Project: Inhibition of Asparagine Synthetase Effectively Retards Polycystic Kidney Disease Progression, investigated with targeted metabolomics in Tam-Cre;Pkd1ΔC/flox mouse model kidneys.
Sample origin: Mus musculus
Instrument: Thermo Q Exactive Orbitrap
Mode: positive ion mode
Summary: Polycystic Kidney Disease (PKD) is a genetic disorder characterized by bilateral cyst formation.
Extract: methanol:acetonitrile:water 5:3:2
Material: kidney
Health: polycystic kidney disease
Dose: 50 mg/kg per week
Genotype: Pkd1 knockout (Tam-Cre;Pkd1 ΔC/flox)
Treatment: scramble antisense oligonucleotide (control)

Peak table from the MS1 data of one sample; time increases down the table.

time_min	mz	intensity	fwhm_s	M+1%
3.51	142.098	1.1e5	5	-
3.51	164.118	7.2e4	4	-
3.51	86.097	7.1e4	10	-
3.51	88.095	5.5e4	5	-
3.51	104.107	1.1e5	4	-
3.51	127.123	6.3e4	5	-
3.51	130.134	6.0e4	4	-
3.51	200.093	1.7e5	4	-
3.51	108.056	1.1e5	4	-
3.51	177.077	1.0e5	2	-
3.51	188.093	1.0e5	3	-
3.51	110.522	9.5e4	2	-
3.51	159.067	7.5e4	5	-
3.51	430.381	6.6e4	10	-
3.53	663.454	1.6e5	11	-
3.53	681.484	1.1e5	8	-
3.53	706.496	1.1e5	9	-
3.53	709.515	7.6e4	10	-
3.53	612.505	6.3e4	3	-
3.53	594.494	9.2e4	3	36
3.54	110.522	7.5e4	1	-
3.56	110.020	1.3e6	6	-
3.56	664.457	6.7e4	12	-
3.56	816.590	7.0e4	8	-
3.57	110.071	9.7e5	5	-
3.57	161.082	4.5e5	1	-
3.57	175.098	2.6e5	1	-
3.57	174.090	1.6e5	9	-
3.57	190.109	1.5e5	11	-
3.57	178.109	1.5e5	11	-
3.57	120.056	1.4e5	3	-
3.57	188.093	1.2e5	8	-
3.57	176.093	1.1e5	2	-
3.57	108.056	1.0e5	1	-
3.57	204.124	1.0e5	4	-
3.57	165.077	1.0e5	2	-
3.57	193.108	7.8e4	1	-
3.57	229.120	7.1e4	1	-
3.57	206.104	6.5e4	6	-
3.57	173.082	6.2e4	8	-
3.57	220.119	6.2e4	1	-
3.58	708.512	1.3e5	12	-
3.58	529.407	6.2e4	2	-
3.59	524.452	5.9e4	2	-
3.59	685.436	3.2e5	6	54
3.59	680.480	1.9e5	11	-
3.59	485.381	1.1e5	6	-
3.59	480.308	1.1e5	9	-
3.59	480.426	8.0e4	6	-
3.59	776.232	7.5e4	2	57
3.60	110.020	9.9e5	1	-
3.60	110.522	8.7e4	1	-
3.61	140.082	1.7e6	2	-
3.61	110.071	1.1e6	2	-
3.61	107.061	4.4e5	2	-
3.61	166.097	3.6e5	51	6
3.61	167.093	2.7e5	21	-
3.61	175.098	1.8e5	2	-
3.61	371.358	7.8e4	10	-
3.61	225.098	7.7e4	5	-
3.61	178.134	7.6e4	21	-
3.61	707.500	6.3e4	12	-
3.61	105.045	5.7e4	4	-
3.61	405.239	5.1e4	23	-
3.61	927.726	6.0e4	9	-
3.63	110.020	1.1e6	6	-
3.63	110.522	9.9e4	1	-
3.64	202.109	2.7e5	9	-
3.64	126.066	7.1e4	6	-
3.64	191.093	6.7e4	5	-
3.64	193.145	6.1e4	5	-
3.64	123.079	1.4e6	3	-
3.64	140.082	1.4e6	2	-
3.64	87.092	1.3e6	3	-
3.64	97.076	1.2e6	2	-
3.64	163.098	1.1e6	16	10
3.64	153.113	6.1e5	6	-
3.64	122.071	5.8e5	2	8
3.64	95.061	5.3e5	3	-
3.64	149.082	4.2e5	12	8
3.64	96.068	4.1e5	6	-
3.64	151.098	3.8e5	12	-
3.64	136.087	3.7e5	4	9
3.64	138.103	3.3e5	4	-
3.64	98.071	3.3e5	3	-
3.64	82.053	2.0e5	8	-
3.64	148.087	1.9e5	7	-
3.64	108.068	1.9e5	7	-
3.64	109.076	1.8e5	8	-
3.64	152.082	1.4e5	5	-
3.64	135.079	1.3e5	4	-
3.64	194.140	1.3e5	5	-
3.64	180.124	1.3e5	5	-
3.64	137.082	1.2e5	6	-
3.64	134.071	8.9e4	2	-
3.64	208.156	8.0e4	3	-
3.64	141.066	6.0e4	6	-
3.64	143.082	5.1e4	3	-
3.65	86.060	1.2e5	2	-
3.65	119.082	7.6e4	2	-
3.65	125.084	6.5e4	4	-
3.65	171.160	5.6e4	5	-
3.65	110.522	8.8e4	2	-
3.65	125.071	2.6e5	5	-
3.66	175.098	1.3e5	2	-
3.66	243.135	5.9e4	9	-
3.66	191.129	5.8e4	9	-
3.66	370.355	5.0e5	11	-
3.66	358.277	2.0e5	3	27
3.67	816.581	1.2e5	4	-
3.67	778.536	6.9e4	5	51
3.68	175.098	1.5e5	3	-
3.68	140.082	1.5e6	5	-
3.68	177.113	2.1e5	11	-
3.69	167.129	3.1e5	3	10
3.69	181.145	1.1e5	3	-
3.69	196.156	8.2e4	5	-
3.69	112.087	4.8e5	1	-
3.69	100.063	1.9e5	4	-
3.70	110.522	9.9e4	3	-
3.70	219.135	5.3e4	11	-
3.70	144.982	5.6e5	3	-
3.71	97.076	1.2e6	5	-
3.71	125.107	1.6e5	1	-
3.71	147.067	7.7e4	2	-
3.72	803.542	9.8e4	4	-
3.73	391.284	1.3e6	3	22
3.73	413.266	9.8e5	3	28
3.73	87.092	1.3e6	2	-
3.73	126.103	1.0e6	2	-
3.73	111.092	7.8e5	2	-
3.73	101.035	6.0e5	2	-
3.73	112.087	5.3e5	3	-
3.73	86.080	3.1e5	2	-
3.73	129.066	2.5e5	4	-
3.73	131.082	2.4e5	3	-
3.73	84.064	2.2e5	4	-
3.73	175.098	1.4e5	2	-
3.73	84.056	1.0e5	4	-
3.73	429.240	8.1e4	3	-
3.73	149.023	7.7e4	3	-
3.73	128.082	7.0e4	3	-
3.73	129.122	6.6e4	4	-
3.73	216.124	5.8e4	7	-
3.74	76.039	1.6e5	4	-
3.74	115.087	1.1e5	3	-
3.74	135.067	5.9e4	7	-
3.74	69.045	2.8e5	3	-
3.74	154.117	5.2e4	2	-
3.75	101.071	1.0e6	3	-
3.75	393.298	5.4e5	3	25
3.75	299.110	1.7e5	20	-
3.75	448.290	1.3e5	2	-
3.75	371.316	1.2e5	3	-
3.75	818.060	7.8e4	2	-
3.75	130.134	7.3e4	5	-
3.75	217.105	2.2e5	5	-
3.75	566.322	9.5e4	3	-
3.75	817.053	8.5e4	1	149
3.76	226.951	1.7e6	2	4
3.76	90.977	1.4e6	2	-
3.76	158.964	6.6e5	2	-
3.76	724.528	5.6e5	6	42
3.76	786.505	5.4e5	2	47
3.76	840.588	3.4e5	2	55
3.76	362.926	3.1e5	1	-
3.76	856.584	3.1e5	2	52
3.76	426.218	2.2e5	3	-
3.76	746.510	2.1e5	2	45
3.76	294.939	2.0e5	1	-
3.76	812.520	1.9e5	2	63
3.76	848.539	1.8e5	2	40
3.76	854.569	1.8e5	2	56
3.76	896.540	1.7e5	2	57
3.76	882.560	1.5e5	1	53
3.76	774.543	1.5e5	3	49
3.76	118.123	1.5e5	1	-
3.76	744.555	1.1e5	2	-
3.76	141.102	1.0e5	3	-
3.76	107.967	1.0e5	1	-
3.76	810.064	9.3e4	2	-
3.76	782.061	9.1e4	2	-
3.76	798.064	9.0e4	1	88
3.76	536.166	9.0e4	1	-
3.76	820.076	9.0e4	1	-
3.76	162.907	7.7e4	2	-
3.76	252.876	6.8e4	1	-
3.76	770.064	6.7e4	2	150
3.76	261.131	6.4e4	3	-
3.76	780.552	1.6e6	2	47
3.76	808.585	1.6e6	5	-
3.76	828.552	1.4e6	2	51
3.76	765.526	9.5e5	6	-
3.76	768.554	6.9e5	5	55
3.76	725.557	5.7e5	2	43
3.76	88.112	4.9e5	2	-
3.76	792.553	3.9e5	5	60
3.76	590.322	3.8e5	2	30
3.76	330.204	3.4e5	1	-
3.76	289.177	3.0e5	1	-
3.76	242.925	2.8e5	1	-
3.76	430.914	2.6e5	1	-
3.76	806.061	1.9e5	1	-
3.76	872.538	1.9e5	1	66
3.76	805.053	1.8e5	1	-
3.76	248.164	1.6e5	1	-
3.76	754.536	1.6e5	2	48
3.76	103.956	1.6e5	1	-
3.76	794.062	1.6e5	2	118
3.76	778.537	1.5e5	2	52
3.76	194.118	1.5e5	1	-
3.76	158.154	1.4e5	2	-
3.76	498.901	1.3e5	1	-
3.76	249.915	1.2e5	1	-
3.76	768.587	1.1e5	1	-
3.76	277.910	1.1e5	1	-
3.76	749.531	1.0e5	2	-
3.76	776.560	1.0e5	2	50
3.76	802.536	9.7e4	2	-
3.76	770.510	9.5e4	2	-
3.76	793.053	8.8e4	2	-
3.76	258.146	8.4e4	2	-
3.76	558.486	8.3e4	2	-
3.76	808.077	8.1e4	2	-
3.76	783.069	7.8e4	1	-
3.76	821.562	7.4e4	1	133
3.76	594.317	7.3e4	2	-
3.76	106.086	7.2e4	1	-
3.76	89.731	6.9e4	2	-
3.76	850.554	6.6e4	1	-
3.76	723.541	6.3e4	1	-
3.76	86.729	6.1e4	1	-
3.76	812.672	6.1e4	1	-
3.76	876.571	5.5e4	1	-
3.77	112.018	1.7e6	1	-
3.77	568.340	9.6e5	2	33
3.77	224.988	7.0e5	1	-
3.77	165.113	6.9e5	2	-
3.77	756.553	6.9e5	5	44
3.77	194.154	3.6e5	2	-
3.77	121.966	3.4e5	1	-
3.77	130.159	2.7e5	1	-
3.77	820.526	2.3e5	1	-
3.77	86.953	2.3e5	4	-
3.77	796.526	2.0e5	1	53
3.77	115.123	1.8e5	2	-
3.77	158.096	1.5e5	6	-
3.77	150.128	1.5e5	2	-
3.77	206.140	1.5e5	2	-
3.77	818.569	1.5e5	2	62
3.77	751.547	1.3e5	2	-
3.77	572.335	1.2e5	2	-
3.77	845.528	1.1e5	1	-
3.77	213.142	1.1e5	3	-
3.77	122.097	1.1e5	2	-
3.77	178.123	1.0e5	1	-
3.77	257.168	8.8e4	1	-
3.77	767.542	8.6e4	2	-
3.77	441.189	7.7e4	1	-
3.77	78.175	6.5e4	1	-
3.77	84.398	5.7e4	1	-
3.77	200.972	1.2e6	1	-
3.77	230.140	1.0e6	1	-
3.77	118.086	9.0e5	1	-
3.77	182.962	7.3e5	2	-
3.77	221.994	4.3e5	2	-
3.77	353.220	4.1e5	1	-
3.77	226.216	2.3e5	1	-
3.77	201.972	1.0e5	1	-
3.77	87.064	9.1e4	2	-
3.78	241.204	1.4e6	1	-
3.78	133.032	8.1e5	2	-
3.78	354.932	7.7e5	2	-
3.78	315.929	4.6e5	1	-
3.78	91.009	1.3e6	2	-
3.78	145.954	1.2e6	2	-
3.78	332.916	1.0e6	1	-
3.78	834.601	9.8e5	3	57
3.78	334.912	8.7e5	1	-
3.78	187.981	8.5e5	2	-
3.78	291.890	7.3e5	1	-
3.78	761.589	6.9e5	5	-
3.78	101.011	6.8e5	2	-
3.78	102.509	5.7e5	2	-
3.78	293.885	5.3e5	1	-
3.78	312.633	4.6e5	1	-
3.78	101.010	4.4e5	3	-
3.78	370.246	3.2e5	2	-
3.78	304.300	2.4e5	1	-
3.78	766.574	2.1e5	2	-
3.79	161.970	1.6e6	2	-
3.79	786.601	1.5e6	5	50
3.79	120.026	1.5e6	2	-
3.79	143.981	1.4e6	2	-
3.79	330.916	1.4e6	2	-
3.79	112.517	1.3e6	2	-
3.79	100.011	1.3e6	1	-
3.79	117.960	1.3e6	4	-
3.79	410.725	1.2e6	2	44
3.79	289.889	1.2e6	2	-
3.79	228.008	1.2e6	2	-
3.79	113.519	1.2e6	2	-
3.79	185.983	1.1e6	2	-
3.79	92.503	1.0e6	2	-
3.79	108.518	1.0e6	2	-
3.79	113.528	9.1e5	2	-
3.79	151.035	9.0e5	2	-
3.79	809.589	7.7e5	4	67
3.79	69.994	7.3e5	2	-
3.79	401.761	7.1e5	2	-
3.79	78.999	7.0e5	2	-
3.79	498.724	6.8e5	1	-
3.79	163.965	6.5e5	2	-
3.79	94.546	6.3e5	4	-
3.79	190.978	6.3e5	2	-
3.79	291.885	5.4e5	2	-
3.79	123.040	5.0e5	2	-
3.79	412.740	4.9e5	2	-
3.79	98.961	4.8e5	2	-
3.79	114.558	4.7e5	2	-
3.79	419.748	4.2e5	4	64
3.79	764.558	4.0e5	4	49
3.79	70.991	3.9e5	2	-
3.79	157.989	3.8e5	2	-
3.79	124.964	3.5e5	1	-
3.79	125.972	3.5e5	2	-
3.79	119.957	3.4e5	2	-
3.79	106.520	3.3e5	2	-
3.79	142.984	3.2e5	3	-
3.79	379.243	2.8e5	4	-
3.79	92.005	2.8e5	3	-
3.79	733.558	2.8e5	4	-
3.79	407.748	2.7e5	3	-
3.79	210.013	2.6e5	1	-
3.79	100.957	2.6e5	1	-
3.79	208.015	2.5e5	1	-
3.79	812.617	2.5e5	2	-
3.79	202.996	2.5e5	1	-
3.79	93.503	2.3e5	1	-
3.79	390.728	2.1e5	1	-
3.79	153.959	1.7e5	2	-
3.79	133.033	1.3e6	2	-
3.79	181.014	1.1e6	2	-
3.79	73.532	1.0e6	2	-
3.79	94.547	9.4e5	1	-
3.79	175.492	9.0e5	1	-
3.79	121.023	7.3e5	2	-
3.79	120.526	7.3e5	2	-
3.79	478.329	7.0e5	4	-
3.79	211.011	7.0e5	2	-
3.79	152.047	7.0e5	1	-
3.79	118.028	5.9e5	2	-
3.79	832.586	5.8e5	4	60
3.79	132.032	5.0e5	2	-
3.79	145.981	4.8e5	2	-
3.79	133.975	4.8e5	2	-
3.79	182.022	4.5e5	2	-
3.79	766.531	4.5e5	5	-
3.79	332.911	4.4e5	2	-
3.79	83.038	4.3e5	2	-
3.79	431.748	4.2e5	1	-
3.79	131.035	3.6e5	1	-
3.79	430.238	3.6e5	3	-
3.79	406.250	3.3e5	2	-
3.79	88.066	3.0e5	5	-
3.79	430.250	2.9e5	3	-
3.79	176.492	2.5e5	1	-
3.79	167.013	1.7e6	1	-
3.79	734.570	1.5e6	4	48
3.79	704.579	1.5e6	5	-
3.79	140.962	1.5e6	2	-
3.79	760.586	1.5e6	5	-
3.79	818.606	1.4e6	4	40
3.79	424.759	1.2e6	4	45
3.79	108.023	1.2e6	3	-
3.79	153.993	1.2e6	2	-
3.79	184.485	9.4e5	2	-
3.79	112.967	9.3e5	2	-
3.79	422.761	8.9e5	2	52
3.79	119.514	6.9e5	2	-
3.79	131.023	5.5e5	3	-
3.79	91.006	5.1e5	2	-
3.79	418.250	4.8e5	1	-
3.79	286.892	4.5e5	1	-
3.79	92.006	4.4e5	2	-
3.79	425.756	4.4e5	4	-
3.79	411.722	4.1e5	3	53
3.79	327.919	4.0e5	2	-
3.79	750.543	3.8e5	5	-
3.79	261.465	3.7e5	2	-
3.79	740.523	3.6e5	4	-
3.79	130.035	3.4e5	3	-
3.79	399.265	3.4e5	3	-
3.79	421.277	3.2e5	3	-
3.79	160.984	3.2e5	3	-
3.79	271.916	3.1e5	5	-
3.79	158.972	3.0e5	1	-
3.79	443.756	2.9e5	4	-
3.79	134.530	2.9e5	2	-
3.79	503.713	2.8e5	4	-
